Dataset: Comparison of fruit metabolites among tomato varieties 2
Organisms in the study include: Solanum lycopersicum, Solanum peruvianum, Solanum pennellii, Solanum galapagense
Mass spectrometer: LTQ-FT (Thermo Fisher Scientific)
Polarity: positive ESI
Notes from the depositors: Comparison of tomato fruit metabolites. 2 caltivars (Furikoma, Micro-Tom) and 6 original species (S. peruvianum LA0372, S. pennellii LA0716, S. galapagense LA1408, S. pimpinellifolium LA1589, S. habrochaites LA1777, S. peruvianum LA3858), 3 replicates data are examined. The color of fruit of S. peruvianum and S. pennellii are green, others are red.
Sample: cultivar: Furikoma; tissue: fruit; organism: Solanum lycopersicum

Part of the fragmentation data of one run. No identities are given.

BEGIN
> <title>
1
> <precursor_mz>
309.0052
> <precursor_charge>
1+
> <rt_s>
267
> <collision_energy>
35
176.081;0.06, 202.007;0.12, 203.105;0.21, 209.038;0.06, 210.064;0.10, 244.039;0.14, 245.033;0.90, 246.113;0.14, 265.994;0.12, 267.048;0.33
279.985;0.10, 281.007;1.00
END

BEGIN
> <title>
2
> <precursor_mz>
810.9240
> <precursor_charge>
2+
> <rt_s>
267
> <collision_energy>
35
666.125;0.18, 679.831;0.36, 680.592;0.26, 722.613;0.20, 727.969;0.05, 736.568;1.00, 737.372;0.14, 787.902;0.13, 788.659;0.06, 793.215;0.10
793.875;0.04, 994.365;0.04, 1065.438;0.07, 1066.528;0.04, 1164.578;0.16, 1165.525;0.10, 1221.502;0.08, 1222.519;0.05
END

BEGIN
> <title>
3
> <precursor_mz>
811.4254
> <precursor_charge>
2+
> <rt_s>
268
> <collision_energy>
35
665.929;0.04, 666.587;0.09, 680.295;0.53, 681.024;0.13, 722.940;0.18, 728.061;0.07, 736.788;1.00, 737.478;0.32, 788.524;0.23, 793.216;0.05
793.991;0.07, 802.192;0.05, 995.477;0.05, 1066.460;0.06, 1164.581;0.09, 1165.502;0.19, 1166.541;0.05, 1222.647;0.08
END

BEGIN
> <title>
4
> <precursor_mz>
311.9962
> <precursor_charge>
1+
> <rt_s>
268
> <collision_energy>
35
176.949;0.06, 204.039;0.15, 206.000;0.10, 209.124;0.04, 210.123;0.04, 211.126;0.06, 246.026;0.59, 247.129;0.10, 248.024;0.29, 269.905;0.54
283.939;1.00
END

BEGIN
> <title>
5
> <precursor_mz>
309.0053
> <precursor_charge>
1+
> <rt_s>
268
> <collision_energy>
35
174.925;0.07, 176.102;0.05, 202.022;0.13, 203.048;0.22, 209.067;0.08, 210.165;0.09, 243.963;0.09, 245.034;1.00, 246.117;0.14, 266.023;0.15
266.980;0.37, 280.247;0.15, 281.033;1.00, 282.089;0.04
END

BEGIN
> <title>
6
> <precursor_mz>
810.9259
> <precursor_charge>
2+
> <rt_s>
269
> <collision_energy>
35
666.037;0.12, 680.090;0.56, 681.003;0.04, 722.544;0.13, 727.653;0.05, 736.524;1.00, 737.403;0.12, 788.030;0.19, 793.230;0.06, 994.388;0.04
1065.453;0.07, 1164.498;0.17, 1165.531;0.09, 1221.446;0.07, 1222.525;0.05
END

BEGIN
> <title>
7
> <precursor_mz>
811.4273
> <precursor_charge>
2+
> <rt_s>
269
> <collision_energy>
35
666.231;0.12, 680.241;0.39, 681.018;0.12, 722.851;0.11, 736.965;1.00, 788.374;0.16, 789.127;0.05, 793.591;0.11, 802.063;0.04, 1066.477;0.06
1164.559;0.07, 1165.561;0.16, 1166.664;0.05, 1222.430;0.08
END

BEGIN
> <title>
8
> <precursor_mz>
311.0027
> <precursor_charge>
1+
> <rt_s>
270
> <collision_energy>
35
201.969;0.05, 203.087;0.06, 204.077;0.07, 205.037;0.13, 209.192;0.07, 210.047;0.05, 244.090;0.04, 245.026;0.28, 246.015;0.09, 247.015;0.61
248.007;0.08, 267.965;0.10, 269.062;0.40, 282.046;0.10, 283.073;1.00
END

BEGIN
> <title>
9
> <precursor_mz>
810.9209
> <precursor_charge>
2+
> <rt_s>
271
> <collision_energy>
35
666.051;0.26, 679.816;0.57, 680.479;0.32, 722.317;0.13, 723.109;0.17, 727.585;0.14, 736.292;1.00, 737.092;0.88, 788.114;0.37, 793.023;0.07
793.775;0.10, 994.366;0.11, 1065.393;0.10, 1066.490;0.08, 1164.511;0.27, 1165.485;0.15, 1221.453;0.11, 1222.632;0.08
END

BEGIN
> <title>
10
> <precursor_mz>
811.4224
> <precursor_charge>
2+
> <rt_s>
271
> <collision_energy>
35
666.117;0.12, 666.933;0.05, 680.318;0.55, 722.948;0.18, 727.987;0.07, 736.799;1.00, 737.462;0.31, 788.503;0.23, 793.644;0.13, 802.160;0.07
995.435;0.06, 1065.375;0.04, 1066.406;0.08, 1164.459;0.08, 1165.535;0.21, 1166.520;0.05, 1221.706;0.05, 1222.577;0.06
END

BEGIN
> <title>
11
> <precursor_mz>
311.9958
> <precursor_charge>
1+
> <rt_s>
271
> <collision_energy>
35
177.102;0.05, 203.991;0.19, 205.897;0.10, 210.098;0.05, 211.128;0.06, 246.006;0.60, 247.101;0.11, 248.058;0.26, 249.060;0.04, 269.928;0.48
284.038;1.00
END

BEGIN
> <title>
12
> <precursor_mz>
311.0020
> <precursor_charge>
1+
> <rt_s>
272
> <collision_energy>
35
202.962;0.06, 204.043;0.07, 205.110;0.13, 209.075;0.06, 245.054;0.25, 246.113;0.12, 247.065;0.54, 248.121;0.08, 267.990;0.13, 268.969;0.38
282.020;0.09, 282.972;1.00
END

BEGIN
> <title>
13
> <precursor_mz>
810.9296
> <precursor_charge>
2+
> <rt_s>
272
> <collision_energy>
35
665.968;0.27, 679.806;0.59, 680.478;0.50, 722.335;0.17, 723.035;0.09, 727.847;0.12, 736.299;1.00, 736.951;0.84, 788.117;0.37, 793.567;0.15
801.743;0.06, 994.512;0.06, 1065.476;0.12, 1066.449;0.09, 1164.523;0.35, 1165.446;0.15, 1221.478;0.12, 1222.642;0.11
END

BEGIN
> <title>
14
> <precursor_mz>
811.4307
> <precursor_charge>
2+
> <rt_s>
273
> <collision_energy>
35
666.286;0.13, 680.407;0.48, 723.001;0.13, 727.937;0.05, 736.971;1.00, 737.875;0.04, 788.488;0.17, 793.303;0.05, 794.112;0.07, 1066.422;0.07
1164.527;0.07, 1165.490;0.14, 1166.585;0.05, 1222.526;0.06
END

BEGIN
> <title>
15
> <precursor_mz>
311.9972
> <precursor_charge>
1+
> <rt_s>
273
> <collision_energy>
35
177.066;0.05, 203.969;0.19, 205.951;0.11, 210.147;0.05, 211.180;0.05, 246.033;0.52, 247.216;0.09, 248.090;0.28, 249.177;0.04, 269.968;0.52
283.959;1.00
END

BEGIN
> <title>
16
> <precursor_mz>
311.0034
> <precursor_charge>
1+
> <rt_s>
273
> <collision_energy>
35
203.004;0.06, 203.976;0.06, 205.072;0.13, 209.155;0.05, 210.097;0.07, 245.091;0.25, 246.067;0.08, 247.077;0.58, 248.120;0.09, 267.904;0.11
268.943;0.33, 282.016;0.13, 283.090;1.00
END

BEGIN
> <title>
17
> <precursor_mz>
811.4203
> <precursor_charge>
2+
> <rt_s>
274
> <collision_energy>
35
666.477;0.12, 680.277;0.38, 680.956;0.12, 723.047;0.11, 736.941;1.00, 788.513;0.17, 793.296;0.05, 794.117;0.07, 1066.453;0.05, 1164.558;0.07
1165.500;0.13, 1166.474;0.04, 1222.563;0.05
END

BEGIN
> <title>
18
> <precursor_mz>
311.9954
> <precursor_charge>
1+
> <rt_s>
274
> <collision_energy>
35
177.052;0.06, 204.010;0.18, 205.878;0.12, 211.235;0.07, 245.999;0.58, 247.220;0.09, 248.119;0.30, 249.204;0.04, 269.955;0.53, 283.975;1.00
END

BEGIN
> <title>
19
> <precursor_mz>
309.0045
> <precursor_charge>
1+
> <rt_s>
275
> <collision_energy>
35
175.062;0.04, 176.084;0.05, 202.010;0.11, 202.990;0.20, 209.121;0.08, 210.200;0.10, 244.087;0.11, 244.995;0.89, 246.145;0.13, 266.013;0.13
266.941;0.33, 280.016;0.15, 280.996;1.00, 282.120;0.04
END

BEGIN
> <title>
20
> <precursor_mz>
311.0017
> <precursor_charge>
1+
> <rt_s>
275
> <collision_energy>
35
203.048;0.07, 204.006;0.07, 204.967;0.14, 209.108;0.06, 210.097;0.06, 244.270;0.05, 245.112;0.25, 246.087;0.10, 247.050;0.63, 248.083;0.08
267.936;0.12, 268.916;0.35, 282.124;0.14, 283.022;1.00
END

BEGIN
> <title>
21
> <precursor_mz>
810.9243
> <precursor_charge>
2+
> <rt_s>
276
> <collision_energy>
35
665.811;0.12, 666.506;0.15, 679.765;0.43, 680.502;0.41, 722.561;0.18, 727.710;0.07, 736.259;1.00, 736.968;0.81, 788.095;0.26, 788.963;0.05
793.175;0.11, 801.690;0.07, 994.453;0.06, 1065.423;0.16, 1066.742;0.06, 1164.523;0.24, 1165.565;0.16, 1221.532;0.12
END

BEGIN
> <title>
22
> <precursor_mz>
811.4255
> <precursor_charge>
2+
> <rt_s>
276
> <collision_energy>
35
666.200;0.12, 680.239;0.48, 680.958;0.16, 722.737;0.14, 723.596;0.06, 728.106;0.05, 736.797;1.00, 737.461;0.35, 788.358;0.17, 789.076;0.06
793.297;0.07, 793.914;0.05, 995.440;0.05, 1066.494;0.09, 1164.624;0.11, 1165.551;0.16, 1166.528;0.07, 1222.483;0.08
END

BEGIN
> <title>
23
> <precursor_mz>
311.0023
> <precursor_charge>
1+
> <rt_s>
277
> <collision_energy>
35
178.051;0.05, 202.046;0.05, 202.928;0.07, 203.994;0.07, 205.074;0.15, 209.066;0.05, 210.101;0.05, 244.224;0.04, 245.073;0.29, 246.022;0.09
247.066;0.56, 248.105;0.10, 267.970;0.14, 268.905;0.38, 281.939;0.08, 282.954;1.00
END

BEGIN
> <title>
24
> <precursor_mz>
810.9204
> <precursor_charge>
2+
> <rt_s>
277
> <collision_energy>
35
665.782;0.09, 666.407;0.08, 679.769;0.31, 680.465;0.28, 722.587;0.13, 727.626;0.06, 736.560;1.00, 737.389;0.09, 787.805;0.09, 788.525;0.11
793.223;0.10, 1065.469;0.09, 1066.530;0.05, 1164.492;0.16, 1165.551;0.09, 1221.533;0.08, 1222.631;0.04
END

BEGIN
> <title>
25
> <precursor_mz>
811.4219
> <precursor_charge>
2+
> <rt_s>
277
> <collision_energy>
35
666.437;0.18, 679.950;0.15, 680.589;0.47, 723.034;0.15, 728.031;0.05, 736.450;0.18, 737.084;1.00, 788.296;0.12, 788.937;0.12, 793.272;0.05
794.121;0.07, 802.129;0.05, 1065.421;0.05, 1066.585;0.06, 1164.490;0.10, 1165.552;0.19, 1166.467;0.07, 1222.516;0.07
END

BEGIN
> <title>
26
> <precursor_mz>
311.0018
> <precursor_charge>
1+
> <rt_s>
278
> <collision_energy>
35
203.077;0.07, 204.060;0.09, 205.016;0.14, 209.091;0.05, 210.099;0.06, 245.092;0.32, 246.087;0.10, 247.042;0.58, 248.047;0.08, 267.969;0.10
269.064;0.28, 282.255;0.13, 283.099;1.00
END

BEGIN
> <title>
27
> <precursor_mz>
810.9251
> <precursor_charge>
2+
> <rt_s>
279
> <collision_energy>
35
666.085;0.14, 680.035;0.54, 680.920;0.06, 722.613;0.13, 727.836;0.07, 736.573;1.00, 737.446;0.09, 787.792;0.09, 788.535;0.12, 793.179;0.09
793.991;0.04, 1065.404;0.08, 1164.457;0.18, 1165.521;0.13, 1221.526;0.09, 1222.561;0.04
END

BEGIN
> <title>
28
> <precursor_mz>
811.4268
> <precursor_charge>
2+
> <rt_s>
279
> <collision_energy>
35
666.243;0.10, 680.206;0.52, 681.003;0.16, 722.880;0.13, 723.551;0.05, 728.285;0.04, 736.776;1.00, 737.447;0.36, 788.503;0.22, 793.933;0.06
802.199;0.05, 994.524;0.04, 1065.370;0.05, 1066.382;0.08, 1164.380;0.09, 1165.424;0.26, 1166.473;0.06, 1222.576;0.07
END

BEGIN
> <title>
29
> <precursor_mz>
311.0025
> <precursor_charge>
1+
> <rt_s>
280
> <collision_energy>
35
203.069;0.07, 204.098;0.10, 205.064;0.12, 209.111;0.06, 210.232;0.06, 244.204;0.04, 245.078;0.28, 246.146;0.12, 247.085;0.49, 248.147;0.05
267.929;0.12, 268.965;0.31, 282.902;1.00
END

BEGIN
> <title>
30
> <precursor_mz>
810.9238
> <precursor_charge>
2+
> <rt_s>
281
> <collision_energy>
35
666.013;0.15, 680.025;0.53, 680.877;0.04, 722.528;0.15, 736.519;1.00, 737.480;0.12, 787.842;0.09, 788.444;0.10, 793.206;0.07, 793.961;0.05
1065.430;0.06, 1164.485;0.19, 1165.438;0.10, 1221.472;0.08, 1222.507;0.05
END

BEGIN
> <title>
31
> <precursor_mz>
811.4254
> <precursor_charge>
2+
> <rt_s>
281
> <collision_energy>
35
666.432;0.15, 680.389;0.53, 722.779;0.11, 723.509;0.05, 728.182;0.07, 736.767;1.00, 737.476;0.31, 788.333;0.17, 789.072;0.09, 793.577;0.10
802.088;0.05, 995.442;0.04, 1065.432;0.04, 1066.486;0.08, 1164.470;0.07, 1165.477;0.20, 1166.495;0.06, 1222.511;0.08
END

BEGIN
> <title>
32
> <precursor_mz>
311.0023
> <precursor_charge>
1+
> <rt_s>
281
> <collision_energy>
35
176.981;0.04, 203.018;0.07, 204.005;0.08, 205.069;0.13, 209.155;0.07, 210.168;0.06, 245.063;0.31, 246.122;0.10, 247.079;0.53, 248.118;0.10
267.929;0.12, 268.990;0.40, 282.180;0.14, 282.946;1.00
END

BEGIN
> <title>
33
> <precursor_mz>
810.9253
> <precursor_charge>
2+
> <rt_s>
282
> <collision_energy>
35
666.034;0.26, 680.023;0.85, 680.929;0.08, 722.565;0.18, 727.994;0.08, 736.320;1.00, 736.935;0.85, 788.048;0.33, 788.902;0.09, 793.169;0.16
793.989;0.05, 994.426;0.05, 1065.452;0.13, 1066.496;0.08, 1164.522;0.30, 1165.517;0.14, 1221.480;0.13, 1222.577;0.07
END

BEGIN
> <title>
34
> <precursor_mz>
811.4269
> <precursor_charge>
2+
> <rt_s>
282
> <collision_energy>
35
666.309;0.07, 667.000;0.05, 680.327;0.51, 722.971;0.10, 736.923;1.00, 737.945;0.07, 788.532;0.25, 793.971;0.06, 802.029;0.04, 1066.492;0.07
1164.416;0.04, 1165.554;0.17, 1222.515;0.08
END

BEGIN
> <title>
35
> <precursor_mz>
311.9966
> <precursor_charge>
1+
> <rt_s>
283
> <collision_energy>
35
177.062;0.05, 204.049;0.18, 206.009;0.10, 210.131;0.05, 211.199;0.05, 246.039;0.55, 247.065;0.09, 248.072;0.32, 249.155;0.06, 269.899;0.51
283.967;1.00
END

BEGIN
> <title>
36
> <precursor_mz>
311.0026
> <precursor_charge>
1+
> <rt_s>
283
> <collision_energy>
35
203.057;0.08, 204.017;0.07, 205.088;0.13, 209.050;0.06, 210.033;0.08, 245.124;0.33, 246.108;0.11, 247.069;0.64, 248.115;0.08, 267.972;0.09
268.973;0.31, 282.195;0.15, 283.051;1.00
END

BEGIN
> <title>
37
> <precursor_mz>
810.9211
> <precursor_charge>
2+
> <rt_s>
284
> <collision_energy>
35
665.782;0.09, 666.529;0.07, 679.767;0.26, 680.468;0.26, 722.316;0.07, 723.000;0.08, 727.512;0.06, 736.517;1.00, 737.405;0.10, 787.817;0.08
788.485;0.11, 793.205;0.09, 994.426;0.05, 1065.462;0.08, 1164.483;0.17, 1165.519;0.10, 1221.503;0.08, 1222.559;0.04
END

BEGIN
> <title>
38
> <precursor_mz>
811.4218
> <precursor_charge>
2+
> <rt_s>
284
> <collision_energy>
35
666.144;0.13, 680.261;0.43, 680.963;0.15, 722.721;0.13, 723.359;0.05, 728.252;0.04, 736.774;1.00, 737.405;0.30, 788.440;0.21, 793.659;0.11
802.086;0.05, 1065.434;0.04, 1066.465;0.09, 1164.497;0.08, 1165.538;0.18, 1166.498;0.05, 1222.553;0.08
END

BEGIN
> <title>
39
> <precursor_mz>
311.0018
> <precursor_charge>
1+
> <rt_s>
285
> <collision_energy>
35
203.001;0.08, 204.012;0.06, 205.108;0.14, 209.198;0.06, 210.180;0.07, 245.051;0.27, 246.174;0.14, 247.038;0.54, 248.124;0.07, 268.006;0.10
268.970;0.37, 282.075;0.09, 283.044;1.00
END

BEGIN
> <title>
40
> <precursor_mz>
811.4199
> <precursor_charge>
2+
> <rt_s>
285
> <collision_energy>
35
666.539;0.09, 680.245;0.34, 681.007;0.12, 722.818;0.06, 723.549;0.05, 728.694;0.05, 736.907;1.00, 738.006;0.07, 788.527;0.16, 793.632;0.06
994.347;0.04, 1066.604;0.06, 1164.393;0.04, 1165.459;0.17, 1166.504;0.04, 1222.531;0.07
END

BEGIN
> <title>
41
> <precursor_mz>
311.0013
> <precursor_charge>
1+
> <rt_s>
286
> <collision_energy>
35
203.013;0.09, 204.094;0.07, 205.089;0.15, 209.165;0.08, 210.225;0.06, 245.075;0.29, 246.170;0.09, 247.114;0.55, 248.151;0.07, 267.921;0.13
269.022;0.40, 282.130;0.14, 283.010;1.00
END

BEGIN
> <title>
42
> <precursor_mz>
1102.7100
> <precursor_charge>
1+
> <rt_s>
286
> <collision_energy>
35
339.250;0.06, 485.227;0.22, 486.203;0.24, 487.326;0.05, 504.191;0.05, 607.311;0.05, 608.315;0.14, 647.304;0.15, 648.288;0.29, 665.291;0.78
666.270;1.00, 746.242;0.06, 892.455;0.13, 893.393;0.13, 971.570;0.10, 988.839;0.09, 1044.405;0.30, 1084.545;0.57
END

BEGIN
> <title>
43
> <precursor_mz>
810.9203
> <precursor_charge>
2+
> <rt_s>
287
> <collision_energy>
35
439.080;0.04, 666.060;0.23, 679.797;0.44, 680.452;0.33, 722.411;0.11, 723.047;0.13, 727.724;0.07, 736.371;1.00, 737.000;0.68, 788.124;0.34
793.169;0.10, 994.424;0.07, 1065.484;0.09, 1066.487;0.06, 1164.504;0.25, 1165.548;0.14, 1221.526;0.12, 1222.529;0.06
END

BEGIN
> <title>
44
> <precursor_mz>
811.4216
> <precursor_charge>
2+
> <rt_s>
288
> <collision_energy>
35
665.792;0.05, 666.517;0.09, 679.801;0.20, 680.489;0.37, 722.715;0.13, 736.661;1.00, 737.452;0.23, 787.825;0.06, 788.553;0.15, 793.275;0.05
794.005;0.05, 1065.523;0.05, 1066.490;0.06, 1164.524;0.13, 1165.540;0.15, 1221.530;0.05, 1222.509;0.06
END

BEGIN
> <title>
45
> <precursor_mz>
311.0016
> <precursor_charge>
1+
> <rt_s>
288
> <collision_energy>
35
203.031;0.08, 204.029;0.06, 204.992;0.13, 209.146;0.06, 210.124;0.06, 245.053;0.29, 246.022;0.09, 247.018;0.59, 248.081;0.09, 268.029;0.10
269.036;0.33, 282.114;0.13, 282.988;1.00
END

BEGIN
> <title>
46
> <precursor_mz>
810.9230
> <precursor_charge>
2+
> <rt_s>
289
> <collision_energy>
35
666.023;0.15, 679.757;0.38, 680.443;0.32, 722.549;0.14, 736.574;1.00, 737.459;0.10, 787.791;0.09, 788.550;0.13, 793.211;0.09, 1065.465;0.06
1066.483;0.04, 1164.515;0.22, 1165.529;0.12, 1221.501;0.08, 1222.599;0.05
END

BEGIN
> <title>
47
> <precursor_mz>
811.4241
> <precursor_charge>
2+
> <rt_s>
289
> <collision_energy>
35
666.173;0.10, 679.989;0.15, 680.643;0.36, 723.052;0.13, 736.908;1.00, 788.531;0.19, 793.711;0.10, 1065.479;0.04, 1066.544;0.06, 1164.457;0.06
1165.501;0.15, 1166.456;0.05, 1222.554;0.07
END

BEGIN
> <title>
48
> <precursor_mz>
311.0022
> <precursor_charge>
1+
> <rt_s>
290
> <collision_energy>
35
203.065;0.08, 204.110;0.07, 205.106;0.12, 209.053;0.06, 210.063;0.08, 244.148;0.04, 245.067;0.31, 246.078;0.13, 247.019;0.62, 248.075;0.08
267.943;0.14, 268.941;0.36, 282.223;0.15, 283.018;1.00
END

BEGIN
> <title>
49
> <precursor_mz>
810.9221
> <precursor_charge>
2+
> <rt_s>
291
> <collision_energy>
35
666.078;0.15, 680.065;0.53, 681.010;0.05, 722.475;0.10, 727.362;0.04, 736.524;1.00, 737.405;0.12, 788.121;0.18, 793.395;0.06, 1065.394;0.08
1164.567;0.18, 1165.616;0.11, 1221.523;0.10, 1222.587;0.06
END

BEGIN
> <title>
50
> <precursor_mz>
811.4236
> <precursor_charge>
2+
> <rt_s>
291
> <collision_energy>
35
665.768;0.05, 666.614;0.11, 680.242;0.43, 680.948;0.13, 722.911;0.13, 728.086;0.05, 736.795;1.00, 737.498;0.34, 788.694;0.22, 794.079;0.09
1065.471;0.04, 1066.403;0.06, 1164.587;0.09, 1165.540;0.17, 1166.486;0.06, 1221.601;0.04, 1222.641;0.07
END

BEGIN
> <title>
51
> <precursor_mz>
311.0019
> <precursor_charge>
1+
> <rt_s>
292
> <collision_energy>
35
203.014;0.06, 204.032;0.08, 205.057;0.15, 210.158;0.07, 245.103;0.29, 246.057;0.09, 247.042;0.57, 248.081;0.07, 267.991;0.11, 268.972;0.38
282.032;0.10, 283.025;1.00
END

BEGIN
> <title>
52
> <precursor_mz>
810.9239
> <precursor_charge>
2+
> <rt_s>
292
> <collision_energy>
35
665.805;0.17, 666.610;0.10, 679.793;0.50, 680.433;0.52, 722.646;0.24, 728.086;0.11, 736.309;0.93, 736.945;1.00, 787.863;0.18, 788.655;0.19
793.239;0.13, 793.946;0.07, 801.706;0.06, 1065.437;0.14, 1164.498;0.31, 1165.502;0.18, 1221.448;0.16, 1222.572;0.07
END

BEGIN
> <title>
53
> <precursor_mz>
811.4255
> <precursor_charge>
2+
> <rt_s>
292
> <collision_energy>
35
666.154;0.14, 680.205;0.48, 680.956;0.14, 722.723;0.14, 736.719;1.00, 737.447;0.28, 787.970;0.07, 788.705;0.16, 793.191;0.06, 794.029;0.06
801.939;0.05, 1065.334;0.06, 1066.452;0.07, 1164.508;0.11, 1165.544;0.18, 1166.568;0.05, 1221.455;0.05, 1222.507;0.07
END

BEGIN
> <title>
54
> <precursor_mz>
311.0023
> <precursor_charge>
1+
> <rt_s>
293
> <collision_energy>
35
202.983;0.06, 203.994;0.07, 204.966;0.11, 209.205;0.06, 210.209;0.05, 244.996;0.36, 246.128;0.11, 247.124;0.55, 248.177;0.08, 267.979;0.13
268.951;0.34, 282.113;0.13, 282.995;1.00
END

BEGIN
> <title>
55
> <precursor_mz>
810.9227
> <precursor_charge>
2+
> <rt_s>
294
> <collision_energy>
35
666.048;0.12, 680.091;0.51, 722.626;0.11, 727.706;0.05, 736.649;1.00, 788.040;0.20, 793.139;0.07, 793.939;0.04, 994.407;0.04, 1065.414;0.07
1164.529;0.15, 1165.499;0.08, 1221.549;0.06
END

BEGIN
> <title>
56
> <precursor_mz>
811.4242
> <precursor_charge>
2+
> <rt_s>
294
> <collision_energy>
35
666.404;0.13, 667.026;0.04, 680.225;0.51, 681.009;0.17, 722.812;0.12, 723.617;0.04, 728.441;0.05, 736.779;1.00, 737.473;0.32, 788.304;0.16
789.099;0.08, 793.584;0.10, 1065.400;0.05, 1066.458;0.08, 1164.553;0.08, 1165.521;0.20, 1166.593;0.06, 1222.547;0.10
END

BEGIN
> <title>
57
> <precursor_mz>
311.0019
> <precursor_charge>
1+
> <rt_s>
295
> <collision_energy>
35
202.983;0.07, 204.007;0.10, 205.094;0.14, 209.079;0.06, 210.158;0.06, 245.050;0.30, 246.153;0.12, 247.045;0.61, 248.120;0.09, 267.995;0.11
268.983;0.34, 281.996;0.09, 283.094;1.00
END

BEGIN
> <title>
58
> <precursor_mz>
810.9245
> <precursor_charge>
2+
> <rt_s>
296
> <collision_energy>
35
666.057;0.12, 680.032;0.51, 680.906;0.05, 722.577;0.12, 727.680;0.05, 736.532;1.00, 737.429;0.12, 788.101;0.20, 793.086;0.07, 994.462;0.04
1065.443;0.05, 1164.509;0.16, 1165.589;0.10, 1221.521;0.06, 1222.547;0.05
END

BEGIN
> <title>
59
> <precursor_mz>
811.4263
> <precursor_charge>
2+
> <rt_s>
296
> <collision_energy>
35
666.463;0.12, 680.259;0.46, 680.911;0.13, 722.986;0.14, 736.766;1.00, 737.475;0.29, 788.567;0.22, 793.780;0.07, 801.953;0.05, 995.554;0.06
1066.459;0.08, 1164.563;0.11, 1165.524;0.19, 1166.594;0.07, 1222.625;0.09
END

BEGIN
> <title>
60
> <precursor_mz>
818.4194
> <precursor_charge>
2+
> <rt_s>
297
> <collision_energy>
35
472.224;0.07, 665.837;0.13, 679.975;0.60, 722.700;0.14, 736.511;0.70, 744.457;0.13, 777.784;0.33, 778.469;0.15, 786.579;1.00, 800.690;0.09
801.470;0.12, 994.374;0.12, 1065.399;0.18, 1164.480;0.46, 1165.558;0.18, 1221.474;0.16, 1222.616;0.07, 1358.525;0.07
END

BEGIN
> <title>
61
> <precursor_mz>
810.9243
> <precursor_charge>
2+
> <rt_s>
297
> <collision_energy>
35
665.833;0.17, 666.528;0.12, 679.826;0.52, 680.496;0.55, 722.572;0.26, 736.282;1.00, 736.999;0.90, 788.097;0.29, 788.894;0.10, 792.776;0.07
793.507;0.11, 801.469;0.07, 994.479;0.07, 1065.478;0.09, 1164.539;0.32, 1165.526;0.14, 1221.516;0.13, 1222.563;0.08
END

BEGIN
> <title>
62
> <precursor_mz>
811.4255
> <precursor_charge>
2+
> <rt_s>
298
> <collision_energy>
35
666.179;0.13, 666.922;0.05, 680.194;0.50, 680.988;0.22, 722.863;0.10, 723.589;0.07, 736.757;1.00, 737.437;0.34, 788.326;0.21, 789.088;0.10
793.561;0.12, 794.509;0.06, 801.993;0.05, 1066.490;0.10, 1164.408;0.10, 1165.429;0.26, 1166.559;0.05, 1222.542;0.10
END

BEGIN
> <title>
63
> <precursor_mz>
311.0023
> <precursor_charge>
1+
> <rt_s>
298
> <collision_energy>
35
202.984;0.07, 203.984;0.08, 205.048;0.11, 209.084;0.06, 210.112;0.06, 244.285;0.05, 245.058;0.25, 246.074;0.11, 247.049;0.52, 248.195;0.08
267.942;0.13, 268.903;0.35, 282.233;0.16, 282.956;1.00
END

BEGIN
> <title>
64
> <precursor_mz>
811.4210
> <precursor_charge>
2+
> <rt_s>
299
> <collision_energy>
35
666.220;0.13, 680.259;0.45, 680.962;0.17, 722.749;0.10, 728.057;0.07, 736.437;0.26, 737.041;1.00, 737.922;0.06, 788.402;0.16, 789.009;0.06
793.330;0.06, 794.223;0.06, 1065.513;0.05, 1066.469;0.08, 1164.552;0.09, 1165.533;0.18, 1166.505;0.06, 1222.531;0.09
END

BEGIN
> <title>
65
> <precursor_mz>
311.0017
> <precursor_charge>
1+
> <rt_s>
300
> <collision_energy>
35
202.992;0.09, 203.985;0.08, 205.094;0.14, 209.073;0.05, 210.144;0.05, 245.071;0.29, 246.267;0.14, 247.089;0.50, 248.079;0.08, 267.950;0.11
268.997;0.38, 282.139;0.13, 283.004;1.00
END

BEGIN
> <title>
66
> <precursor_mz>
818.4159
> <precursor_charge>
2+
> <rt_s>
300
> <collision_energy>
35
472.151;0.09, 571.303;0.08, 665.746;0.10, 679.990;0.43, 722.690;0.09, 736.501;0.61, 744.093;0.10, 777.835;0.33, 778.467;0.14, 786.593;1.00
800.998;0.23, 808.507;0.07, 994.416;0.12, 1065.412;0.18, 1066.575;0.09, 1164.498;0.39, 1165.537;0.20, 1221.588;0.15
END

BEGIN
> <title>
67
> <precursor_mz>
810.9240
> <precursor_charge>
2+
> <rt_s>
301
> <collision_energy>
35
665.946;0.09, 679.779;0.25, 680.478;0.26, 722.553;0.13, 727.939;0.06, 736.563;1.00, 737.371;0.10, 788.089;0.16, 793.561;0.07, 1065.450;0.07
1164.570;0.16, 1165.497;0.10, 1221.536;0.08, 1222.591;0.04
END

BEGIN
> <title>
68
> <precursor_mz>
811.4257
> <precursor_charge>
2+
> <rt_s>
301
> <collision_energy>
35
666.255;0.11, 680.266;0.48, 681.045;0.09, 723.139;0.15, 728.619;0.04, 736.948;1.00, 788.526;0.22, 793.643;0.10, 802.056;0.04, 1066.438;0.06
1164.663;0.08, 1165.538;0.15, 1166.431;0.06, 1222.514;0.08
END

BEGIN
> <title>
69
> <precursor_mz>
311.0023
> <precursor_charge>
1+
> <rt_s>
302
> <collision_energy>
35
177.009;0.04, 203.073;0.08, 204.057;0.10, 205.056;0.13, 209.114;0.07, 210.066;0.05, 245.120;0.31, 246.150;0.11, 247.085;0.58, 248.106;0.08
267.930;0.12, 268.944;0.34, 282.218;0.17, 283.041;1.00
END

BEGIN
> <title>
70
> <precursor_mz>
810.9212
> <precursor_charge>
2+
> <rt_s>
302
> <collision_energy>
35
666.035;0.19, 680.055;0.54, 722.557;0.12, 736.590;1.00, 737.393;0.12, 788.034;0.16, 793.126;0.08, 994.467;0.04, 1065.461;0.08, 1164.559;0.19
1165.526;0.10, 1221.575;0.06, 1222.569;0.06
END

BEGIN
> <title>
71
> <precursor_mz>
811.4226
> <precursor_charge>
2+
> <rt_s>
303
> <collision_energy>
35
666.238;0.18, 666.944;0.06, 680.215;0.47, 680.825;0.18, 681.473;0.06, 722.726;0.10, 723.493;0.09, 728.099;0.07, 736.797;1.00, 737.491;0.45
788.321;0.17, 789.103;0.08, 793.558;0.11, 1066.544;0.10, 1164.672;0.07, 1165.541;0.16, 1166.530;0.07, 1222.497;0.08
END

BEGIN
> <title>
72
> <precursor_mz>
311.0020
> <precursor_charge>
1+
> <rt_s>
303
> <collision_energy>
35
177.070;0.04, 203.138;0.08, 204.028;0.07, 204.980;0.13, 209.147;0.05, 210.124;0.05, 245.085;0.29, 246.107;0.08, 247.084;0.56, 248.169;0.12
267.945;0.11, 268.934;0.39, 282.086;0.15, 283.075;1.00
END

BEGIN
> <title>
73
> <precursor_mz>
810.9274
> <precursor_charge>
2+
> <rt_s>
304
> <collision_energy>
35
666.005;0.19, 680.054;0.74, 681.026;0.09, 722.615;0.20, 727.815;0.08, 736.280;1.00, 736.967;0.71, 788.061;0.25, 793.164;0.09, 793.951;0.05
801.318;0.04, 994.381;0.06, 1065.482;0.10, 1066.542;0.06, 1164.471;0.22, 1165.492;0.12, 1221.474;0.10, 1222.486;0.08
END

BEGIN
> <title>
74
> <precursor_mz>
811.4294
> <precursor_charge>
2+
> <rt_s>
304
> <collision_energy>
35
666.218;0.12, 680.246;0.37, 680.959;0.13, 722.758;0.06, 728.065;0.04, 736.906;1.00, 737.945;0.06, 788.330;0.15, 789.008;0.08, 793.604;0.08
802.177;0.04, 1066.431;0.06, 1164.435;0.05, 1165.457;0.15, 1166.488;0.05, 1222.601;0.06
END
